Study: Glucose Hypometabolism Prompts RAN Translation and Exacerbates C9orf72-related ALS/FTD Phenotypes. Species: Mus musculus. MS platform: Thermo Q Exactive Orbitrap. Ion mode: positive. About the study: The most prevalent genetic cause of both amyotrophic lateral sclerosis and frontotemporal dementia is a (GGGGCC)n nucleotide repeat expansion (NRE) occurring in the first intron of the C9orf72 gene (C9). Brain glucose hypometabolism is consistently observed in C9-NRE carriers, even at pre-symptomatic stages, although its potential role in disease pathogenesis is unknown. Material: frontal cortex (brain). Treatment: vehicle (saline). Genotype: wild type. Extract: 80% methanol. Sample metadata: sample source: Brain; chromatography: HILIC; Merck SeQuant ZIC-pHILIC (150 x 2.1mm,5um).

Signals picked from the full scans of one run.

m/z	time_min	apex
156.076	13.72	6.1e5
114.091	13.81	1.4e6
158.153	13.83	9.1e5
238.037	13.83	8.4e5
133.097	13.90	6.2e5
163.132	13.92	5.1e6
171.112	13.94	9.7e5
246.180	13.96	4.0e6
305.096	13.98	1.8e7
327.078	13.98	6.0e6
631.168	13.98	4.1e6
148.060	13.98	3.3e6
336.138	13.98	8.7e5
343.052	14.00	8.0e5
163.132	14.02	5.2e6
355.017	14.06	1.1e6
263.086	14.11	6.4e5
161.128	14.13	1.2e7
144.101	14.13	1.4e6
171.112	14.15	9.5e5
444.030	14.32	2.0e6
338.029	14.41	9.7e5
144.982	14.67	7.8e5
147.112	14.85	2.0e7
130.086	14.85	3.4e6
148.115	14.87	1.3e6
464.079	15.21	1.6e6
171.149	15.30	6.6e5
175.118	15.38	4.6e7
163.132	15.40	5.7e6
176.116	15.40	6.9e5
180.159	15.42	1.5e6
171.149	15.59	6.4e5
118.086	15.77	1.1e6
147.076	15.77	7.2e5
171.112	17.07	7.4e5
234.076	17.07	6.9e5
118.086	17.30	1.0e6
